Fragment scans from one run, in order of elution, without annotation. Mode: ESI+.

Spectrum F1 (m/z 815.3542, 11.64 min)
158.8644 100
150.0352 88
522.2693 80
813.0530 76
813.1608 73
364.9419 67
226.8079 60
470.0242 60
813.1086 58
299.0374 57
514.2563 56
812.9629 54
430.6676 52
702.4050 51
124.9798 48
261.0639 48
379.6933 48
200.8250 47
748.9489 47
122.0221 46
322.8929 46
263.9969 45
173.0409 44
542.5950 44
601.9819 44
218.9150 43
503.9766 43
627.0901 43
812.5490 43
720.3906 42
348.9965 41
385.0007 40
326.9770 39
401.9948 39
509.0415 39
523.1448 39

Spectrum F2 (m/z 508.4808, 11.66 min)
441.0351 100
436.9754 74
506.2719 49
505.2267 47
469.0461 36
428.8124 30
432.9912 30
243.9841 28
223.1079 26
236.0977 25
465.1237 25
328.9267 25
372.7444 24
232.9812 24
265.8063 24
469.1263 23
360.9339 23
506.0918 23
242.1388 22
270.1537 22
506.0067 22
258.9596 22
282.1159 22
283.0098 22
485.5231 22
141.0724 21
246.9854 21
254.1265 21
257.1448 21
269.0859 21
301.9967 21
367.7150 21
375.6920 21
375.7190 21
376.9538 21
403.1062 21

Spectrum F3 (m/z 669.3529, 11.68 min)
667.2071 100
226.8829 53
283.1765 46
667.1263 41
175.0661 36
665.2468 35
469.7831 32
129.9556 30
242.7819 28
431.7896 26
465.0837 25
153.0537 25
265.8837 24
284.2065 24
107.0163 23
134.9631 23
667.2761 23
347.0948 23
419.0974 23
158.9154 22
311.1971 22
394.1429 22
447.7726 22
480.7408 22
260.0988 21
635.6989 21
245.0314 21
665.1872 21
287.0949 20
352.7292 20
395.1626 20
399.0002 20
430.7950 20
646.2411 20
666.4603 20
666.5220 20

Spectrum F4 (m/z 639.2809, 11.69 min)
569.1501 100
226.8809 64
371.0478 48
310.2229 46
549.3039 43
297.9388 40
200.8933 39
636.1884 39
637.2311 39
383.1494 38
546.4307 37
321.1273 36
417.9944 36
569.2618 36
636.4415 36
499.7744 35
559.1019 35
158.9142 34
595.1735 34
145.9197 32
161.0792 32
308.2078 32
166.9571 32
265.8801 32
553.1294 32
259.2749 31
318.0402 31
381.8382 31
582.8274 31
637.4000 31
283.1766 30
284.1998 30
431.7937 30
636.3340 30
230.9666 29
253.9368 29

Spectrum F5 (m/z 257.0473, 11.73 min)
255.1089 100
255.0686 85
238.1387 77
255.0489 72
195.0954 67
198.0606 61
188.9313 57
121.9579 56
241.9888 56
189.0375 52
235.0205 51
185.0653 49
133.0486 48
239.0829 48
255.1365 48
254.9154 43

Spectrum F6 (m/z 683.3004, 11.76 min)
615.4880 100
129.9885 64
413.2252 64
226.9478 62
613.3473 55
173.1577 46
304.9691 45
681.4466 45
308.8768 44
272.1188 41
169.0557 40
609.8763 40
494.5624 39
681.5581 39
284.2649 38
499.0290 38
616.5098 38
217.0750 37
412.9676 37
679.7086 37
593.9863 36
637.3430 36
175.0744 35
227.9555 35
428.2331 35
309.1776 34
523.5847 34
565.7756 34
616.3543 34
681.5108 34
308.3070 34
495.2579 34
439.2019 33
175.1428 32
303.7749 32
362.9204 32

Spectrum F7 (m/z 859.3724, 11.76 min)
857.5861 100
153.0633 72
226.9521 64
494.5644 57
857.7282 56
122.0948 49
315.1859 48
719.8617 47
670.6502 43
739.5739 43
156.1137 43
193.1143 43
577.3590 43
325.2624 42
438.5016 42
167.0772 41
175.1507 41
543.2716 40
720.8625 39
746.6010 39
337.1321 38
380.9222 38
499.3402 38
789.5620 38
441.3002 38
776.4874 38
857.4963 38
241.1247 37
271.1907 37
282.0784 37
427.3483 37
504.3907 37
158.9683 36
214.1212 36
281.9548 36
346.0982 36

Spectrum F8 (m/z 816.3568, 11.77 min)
226.9509 100
362.9224 100
135.0898 71
150.1270 62
609.8861 60
769.4230 57
813.7191 57
537.5728 55
150.1503 53
566.8836 53
670.4699 53
158.9661 52
269.9045 52
361.1354 52
683.8286 52
626.7977 51
814.5314 51
136.1070 50
409.2800 50
464.2955 49
814.5906 49
329.9985 48
437.3357 48
682.8976 48
536.2726 47
151.0807 46
149.1280 45
609.3260 45
733.4692 45
748.1350 45
379.2774 43
679.5011 43
736.8196 43
534.3804 42
442.3099 41
455.2971 41

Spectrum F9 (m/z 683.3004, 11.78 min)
311.2952 100
681.4714 93
615.4905 84
494.5626 80
341.0186 50
200.1053 49
185.1050 46
226.9457 45
311.3251 45
249.1080 44
545.8795 44
583.2722 44
140.0792 43
543.0056 43
205.1212 42
368.2743 41
529.3127 41
121.0961 40
391.3015 40
681.5829 39
187.1437 38
359.1564 38
551.3337 38
667.5651 38
681.4193 38
293.9193 37
361.1721 37
500.3574 37
589.6086 37
639.5784 37
316.0191 36
420.3176 36
679.4546 36
680.4745 36
681.1235 36
257.0978 35

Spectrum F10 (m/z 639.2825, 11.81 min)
637.4056 100
362.9198 83
129.9879 66
226.9483 57
350.9665 55
347.2858 52
283.3149 51
315.6826 51
282.3177 49
158.9677 48
331.1618 47
363.9335 47
635.7285 46
636.9432 46
566.8788 44
635.8740 44
112.1182 43
136.1110 43
164.0043 43
238.1511 42
363.2316 41
606.3650 41
283.2564 40
573.1279 40
621.6742 40
504.9345 39
553.2913 39
637.7017 39
242.9313 39
260.9691 39
309.2111 39
516.3498 39
637.4725 39
175.9514 38
607.8849 38

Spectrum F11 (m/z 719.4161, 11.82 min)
717.5278 100
226.9446 62
447.9120 51
494.5620 50
716.5388 47
251.3045 45
717.8946 44
372.1136 42
673.4928 40
717.3722 39
363.2126 38
245.2255 37
209.1300 37
271.0780 37
310.8788 36
716.4398 35
419.1469 35
715.6288 33
413.2608 33
291.1995 32
383.0048 32
651.8669 32
158.9576 31
252.8747 31
446.9861 31
468.7974 31
515.9081 31
719.4255 31
124.1187 30
319.2528 30
397.1718 30
542.9444 30
175.1288 29
442.3622 29
697.5208 29
90.9122 28

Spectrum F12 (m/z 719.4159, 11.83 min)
447.9012 100
717.5381 90
226.9505 89
175.0766 82
716.5855 66
242.9257 55
498.8897 55
463.2852 49
245.2666 48
425.2644 48
379.9185 46
407.3251 43
715.5234 41
301.9770 40
716.5248 40
226.9737 39
344.2195 39
648.4511 39
458.3028 38
708.4101 38
114.0972 36
149.1301 36
479.1258 36
175.9518 36
216.9250 36
243.9347 36
311.2973 36
660.5665 36
158.9653 35
715.3610 35
269.9954 34
284.8147 34
429.2952 34
651.2562 34
203.1739 33
630.1685 33

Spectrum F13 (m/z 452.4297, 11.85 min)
393.2102 100
450.2840 79
189.0131 76
413.2760 71
184.8752 70
388.2222 70
260.9698 67
293.1764 67
385.8891 65
317.9006 62
270.3095 60
449.3505 60
228.2624 57
449.2284 57
450.2145 56

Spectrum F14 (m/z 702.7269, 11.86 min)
226.9503 100
566.8771 36
700.5288 35
362.9249 30
498.9053 23
430.9096 22
499.9101 21
699.4604 19
699.5254 19
228.9556 18
634.8732 15
362.9596 14
700.3318 14
431.9157 13
294.9374 13
700.4505 12
227.9512 12
447.3239 12
401.9537 12
445.2264 12
158.9604 11
431.9752 11
699.9633 11
434.2983 10
484.3448 10
89.9286 10
244.9427 10
425.2933 10
517.3632 10
587.3840 9
682.5323 9
175.0767 9
284.8182 9
286.3077 9
662.9059 9
698.5584 9

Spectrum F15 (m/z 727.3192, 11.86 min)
725.4343 100
685.4326 95
226.9501 51
669.4678 45
158.9705 43
725.5568 41
184.8833 41
590.4764 36
163.0760 36
686.4436 35
533.4093 34
658.4001 34
725.3967 34
277.0923 32
311.3044 32
471.3786 32
624.4574 32
223.1112 31
287.1197 30
301.1616 30
687.4750 30
305.9526 30
420.9037 30
454.5111 30
320.8521 29
379.1100 29
627.3596 29
723.5010 29
223.0547 28
311.2024 28
509.3945 28
670.5082 28
723.5767 28
254.8759 28
454.3160 28
595.8731 28

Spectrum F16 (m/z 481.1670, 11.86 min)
442.3314 100
140.0841 95
479.2604 83
277.9591 80
177.1125 78
226.9497 78
359.1372 78
478.5033 77
479.2973 77
257.1332 75
391.2548 75
181.0801 72
449.7471 72
289.1869 70
415.9563 66
229.2306 64
373.1210 63
232.1319 61
343.8763 61
284.2946 59
478.2827 59
346.2456 56
347.0347 56
436.2162 56
441.2937 56
478.5760 48
479.3435 45

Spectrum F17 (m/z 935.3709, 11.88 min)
534.2612 100
503.2396 100
535.2631 92
931.5923 91
579.2613 81
580.2560 70
494.5648 70
476.2548 54
504.2464 54
226.9480 51
933.5934 49
566.2792 48
932.5939 47
493.2213 46
477.2521 44
565.2774 43
506.2619 43
593.2634 41
465.2276 39
505.2543 38
917.5435 38
634.8649 37
522.6064 34
565.2607 33
517.2657 31
158.9630 30
448.2185 30
536.2458 30
265.9646 28
625.2715 28
551.2342 27
702.8576 27
653.2867 26
507.2678 25
607.2496 25
551.2698 23

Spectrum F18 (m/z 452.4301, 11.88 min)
385.1929 100
450.1936 98
424.9478 91
226.9512 89
228.2642 84
315.1458 82
242.2768 73
413.2715 73
214.2514 71
371.1568 71
450.3245 71
330.1707 69
149.0254 67
245.9429 67
375.3606 67
452.4340 67
450.4728 65
388.2372 64

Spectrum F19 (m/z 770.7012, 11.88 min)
226.9499 100
634.8699 75
362.9256 48
430.9063 28
702.8558 27
767.5193 27
498.8969 26
294.9352 26
158.9598 24
768.8297 24
768.5449 23
217.1094 18
185.0940 17
768.1898 17
729.5002 16
184.8911 15
145.0971 15
253.8758 15
383.4103 15
551.3180 15
630.5721 15
654.9876 15
671.4879 15
188.0729 15
590.4637 15
637.8330 14
441.2083 14
633.8141 14
715.5355 14
566.8857 13
767.4590 13
313.1462 13
409.2744 13
645.4084 13
129.9858 12
191.1031 12

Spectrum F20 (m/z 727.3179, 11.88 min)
685.4586 100
686.4832 77
725.5329 64
226.9476 62
725.5832 52
724.5206 50
590.4782 47
185.1401 45
431.2592 45
687.4580 45
173.0209 42
686.4454 42
725.6357 42
309.1695 40
664.5912 40
163.0681 37
175.0369 36
265.9625 36
725.4089 36
176.0809 36
203.0942 36
413.3219 36
455.2997 36
329.2097 35
149.1250 34
158.9602 34
343.0644 34
393.2008 34
589.4821 34
670.4743 34
723.3489 34
293.1657 33
321.2864 33
356.2426 33
641.3455 33
659.4766 33

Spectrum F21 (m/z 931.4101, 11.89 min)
579.2584 100
494.5673 84
503.2414 73
534.2565 62
465.2214 49
226.9485 42
495.5659 40
537.2439 38
566.2769 38
667.2746 38
504.2553 36
480.2568 34
607.2429 33
565.2738 32
638.2708 32
505.2919 30
521.2489 30
580.2586 30
551.2308 29
608.2499 29
476.2564 28
928.5676 28
567.2885 28
593.2693 24
493.2169 24
362.9273 23
158.9617 22
535.2695 22
626.2725 22
885.5321 22
805.4094 20
535.2338 19
653.2900 19
492.2474 19
929.5440 19
625.2698 19

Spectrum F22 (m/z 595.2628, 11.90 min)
525.2842 100
492.5392 75
227.9760 61
593.3560 60
284.3347 56
158.9655 55
294.9488 53
593.4310 53
185.1187 52
524.9822 52
538.5917 51
155.0662 49
226.9518 47
282.3225 47
312.3198 45
478.5292 45
353.8960 44
526.2817 44
459.8888 43
507.2626 43
468.3464 41
591.4127 41
371.1671 39
252.8722 38
159.9655 37
430.9087 37
593.1954 36
123.1147 36
258.9806 36
340.3468 36
527.4608 36
556.5076 36
129.9860 35
510.6024 35
525.5660 35
551.5898 35

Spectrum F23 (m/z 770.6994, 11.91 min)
226.9503 100
158.9621 99
498.8988 74
362.9301 40
566.8964 36
634.8732 30
537.9131 24
499.9084 24
430.9089 24
257.1586 21
767.5378 21
766.5588 19
305.1178 18
377.1907 17
768.6929 17
359.2879 16
500.9203 16
768.6464 16
197.9776 16
407.2858 16
201.1059 15
275.1035 15
654.5050 15
217.1332 14
176.1102 14
544.3795 14
483.3773 14
551.3516 14
700.0526 14
122.0945 13
494.5708 13
503.5007 13
506.5548 13
703.4399 13
767.6810 13
492.5152 13

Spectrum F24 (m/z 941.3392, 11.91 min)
517.2574 100
518.2618 37
226.9474 22
494.5666 18
937.5530 17
430.9079 10
936.5533 10
519.2657 9
265.9588 9
939.5516 8
523.5953 7
938.5999 7
938.5479 7
362.9185 6
477.2634 6
551.2534 6
580.2542 6
498.8968 6
294.9399 6
517.3257 5
939.6472 5
494.2463 5
153.1245 5
741.5624 5
460.3925 5
509.2813 5
548.2256 5
899.8121 5
269.0710 5
622.2911 5
328.9142 4
516.2478 4
581.2651 4
814.5497 4
223.1319 4
184.1130 4

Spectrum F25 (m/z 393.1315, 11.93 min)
207.0530 100
189.0848 86
391.2711 85
226.9534 83
327.1278 81
158.9603 78
390.2057 76
309.0905 73
115.1179 71
325.1478 69
353.1601 64
257.0669 61
354.3764 59
391.1858 56

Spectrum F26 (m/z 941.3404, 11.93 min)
517.2597 100
518.2604 39
937.5681 19
494.5669 18
938.5623 15
519.2642 13
226.9504 12
495.5728 10
936.5590 8
535.2601 7
581.2690 7
523.5955 6
522.6002 6
536.2677 6
814.5289 6
580.2570 6
504.2451 5
702.8689 5
534.2592 5
265.9599 5
254.1783 5
772.4956 5
921.4672 4
668.2845 4
582.2658 4

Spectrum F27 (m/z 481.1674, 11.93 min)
441.2956 100
479.2775 69
155.0689 61
478.2586 59
209.0448 58
293.1671 52
479.5324 52
227.0883 48
271.0796 45
165.0542 44
478.3523 44
479.4670 44
127.1571 42
465.2482 42
243.9417 41
463.5159 40
478.7310 40
438.2354 39
478.5482 38
478.1956 37
479.3407 36
442.2996 31

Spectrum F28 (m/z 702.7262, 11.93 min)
430.9161 100
226.9518 45
158.9633 33
699.5223 31
498.9057 22
362.9257 20
700.5259 20
566.8902 20
294.9384 17
469.9511 13
201.1630 12
698.9798 12
447.2958 12
637.8963 12
302.8880 11
573.3741 10
653.5402 10
471.9417 10
567.8920 10
589.9202 10
634.8568 10
227.9557 9
587.9019 9
495.2584 9
700.4521 9
173.0819 9
150.1246 9
379.2739 9
415.2436 9
448.3116 9
467.4225 9
200.9486 8
254.2798 8
583.5148 8
324.1619 8
631.3198 8

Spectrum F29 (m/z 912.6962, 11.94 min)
494.5645 100
495.5686 61
909.6352 13
578.3831 12
226.9477 11
831.5645 10
362.9254 9
430.9101 8
814.5397 8
910.5213 8
658.4684 8
448.9343 8
496.5693 8
549.3694 8
187.1553 7
605.4183 7
232.0840 7
326.9155 7
582.2562 7
809.5917 7
521.2521 7
621.2653 7
871.4868 7
519.3594 6
466.5367 6
599.5233 6
601.5273 6
265.9572 6
482.0280 6
495.1610 6
878.5676 6
333.9469 6
495.0193 6
566.2542 6
675.3069 6
874.5263 6

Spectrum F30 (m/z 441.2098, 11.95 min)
438.5068 100
438.2363 77
439.5074 41
398.3762 37
305.9046 34
244.1280 33
395.3692 33
233.9853 31
438.7767 30
439.2461 28
308.8909 27
239.1487 26
399.2544 26
315.0623 24
226.9472 24
275.1075 24
304.9761 24
359.1757 24
371.1634 22

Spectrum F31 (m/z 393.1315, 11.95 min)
391.1769 100
319.8520 69
158.9719 55
271.0827 54
284.2918 49
344.9073 47
391.2320 45
327.1060 41
256.9838 40
289.1807 40
390.2173 40
193.0978 39
226.9479 39

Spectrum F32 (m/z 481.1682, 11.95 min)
441.3010 100
478.2715 33
175.9549 30
438.4850 29
226.2673 29
479.2903 29
257.2965 27
216.9226 27
478.1518 27
247.1968 26
401.9705 26
276.9323 26
461.2623 26
478.3105 26
182.1853 25
309.0063 25
462.5137 25
294.1762 24
337.1322 24
411.1262 24
442.3518 24
413.2669 24
414.7650 23
448.4113 23
461.4787 23
479.3339 23
213.0105 22
270.1334 22
442.2967 22
479.2440 22
343.2243 21
141.1627 21
443.3040 18
434.3249 17
479.5431 15

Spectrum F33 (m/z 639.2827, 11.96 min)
569.3156 100
122.0940 43
158.9641 39
570.3204 39
226.9490 38
227.9545 38
420.8127 34
554.3799 30
637.3937 30
635.7066 28
184.8918 27
385.3233 27
169.0816 26
405.2965 26
569.8344 26
603.4855 26
637.4871 26
261.2566 26
184.1080 25
271.0794 24
375.1952 24
513.2914 24
170.1545 23
420.8862 23
571.3268 23
500.0387 23
635.6263 23
494.5743 22
557.2603 22
592.3048 22
283.2657 22
228.9570 21
234.9908 21
400.2330 21
637.4487 21
226.1266 21

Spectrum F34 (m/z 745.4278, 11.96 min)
743.5471 100
742.5628 97
651.5359 94
673.5009 94
742.6248 91
743.4302 89
616.5184 84
173.1211 81
743.6071 81
745.4211 74
265.9603 71
320.2328 69
371.1642 69
197.9691 67
297.1905 67
355.2307 67
456.8270 67
174.9402 66
178.1684 66
381.3535 66
197.0524 64
362.9263 64
492.3089 64
495.5504 64
189.0984 63
405.1243 63
440.3119 63
441.3940 63
469.9207 63
563.8889 63
674.5037 63
674.9962 63
610.9137 61
699.4595 61
165.0925 60
257.9640 60

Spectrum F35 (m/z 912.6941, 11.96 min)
494.5650 100
495.5683 31
496.5702 9
325.0579 9
469.9206 9
561.3779 8
300.0651 8
362.9304 8
909.8325 7
498.9047 7
910.6371 7
645.9216 7
680.9492 6
102.9107 6
778.4184 6
277.0681 6
373.2025 6
469.3255 6
332.1600 6
780.9075 6
452.5205 6
712.9166 6
814.5470 6
560.3459 6
695.4973 6
226.9425 5
273.2229 5
472.9016 5
545.2725 5
562.2476 5
720.0377 5
757.5694 5
842.4960 5
161.0928 5
249.2659 5
843.5589 5

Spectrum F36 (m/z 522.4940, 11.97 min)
520.5790 100
270.3113 44
455.3191 40
284.2978 28
520.3249 20
331.7604 19
485.2921 19
434.9246 18
519.3293 18
295.0840 17
117.0448 16
440.1480 16
440.8956 16
520.4068 16
123.0065 16
141.1647 16
257.1395 16
268.2947 16
271.3187 16
317.9040 16
484.1957 16
261.1498 15
503.3105 15
319.9259 15
393.1185 15
506.5617 15
298.3469 15
501.7787 15
385.2365 14
388.8509 14
519.8386 14
376.9743 14
390.8454 14
254.2950 14
318.9053 14
387.1115 14

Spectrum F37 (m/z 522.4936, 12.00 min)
520.5756 100
270.3120 51
330.8414 42
442.2953 34
520.4172 33
320.8583 33
236.9704 29
456.8333 29
455.3030 27
254.2752 26
441.2581 26
457.3225 24
164.1165 24
519.5562 24
252.8739 23
282.3011 23
405.8230 23
519.4336 23
240.2715 22
520.8222 22
217.1062 22
373.9199 22
133.0847 22
322.9110 22
369.1793 22
522.4901 22
240.9135 21
416.0891 21
455.2635 21
239.2332 21
489.3238 21
271.2780 20
317.1232 20
317.9636 20
337.8617 20
355.2440 20

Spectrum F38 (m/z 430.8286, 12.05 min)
226.9514 100
158.9624 30
429.3234 21
429.2839 9
428.2829 9
429.2373 9
312.3027 8
362.9222 8
293.0985 7
221.1365 6
167.1029 6
311.2918 6
416.2614 6
191.1340 6
216.1232 6
227.9674 6
348.9803 6
374.2255 6
390.2838 6
294.9478 6
375.2038 6
332.1707 6
90.9715 5
365.2078 5
428.3565 5

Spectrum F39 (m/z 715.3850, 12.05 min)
711.4408 100
712.4529 55
671.4969 54
711.5645 43
283.2458 43
447.9070 43
713.4486 40
713.5125 39
331.1886 38
148.9991 37
418.2611 36
712.5762 36
201.0950 35
165.0566 35
209.0733 34
299.1316 33
515.9091 33
151.0757 33
388.2816 33
440.2955 32
261.1664 31
485.2261 31
520.5701 31
711.6576 31
226.9450 30
584.4709 30
463.3354 30
175.9495 29
464.2652 29
508.9410 29
570.4517 29
236.1512 28
294.0599 28
345.2102 28
446.8980 28
494.5827 28

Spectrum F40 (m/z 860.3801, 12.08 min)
226.9483 100
857.6156 86
494.5627 54
828.5039 45
235.2099 43
441.2946 43
591.0206 43
321.1941 42
856.5913 42
265.9596 42
377.2538 42
271.1582 41
756.5983 40
583.8747 38
315.1039 37
836.5094 37
858.6141 37
758.5944 36
122.0923 35
181.0479 35
437.1723 35
691.5025 35
832.6235 35
242.1974 34
449.2785 34
494.5971 34
719.8382 33
795.9739 33
820.7067 33
257.1011 32
295.1181 32
498.9122 32
732.8047 32
504.9393 32
568.6317 32
721.7079 31

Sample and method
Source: Cyanobacteria
Acquired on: maXis
Preparation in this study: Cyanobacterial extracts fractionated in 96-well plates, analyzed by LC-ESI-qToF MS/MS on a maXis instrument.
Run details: method: LC-ESI-qToF MS/MS, maXis
Dataset: Cyanobacteria
MassIVE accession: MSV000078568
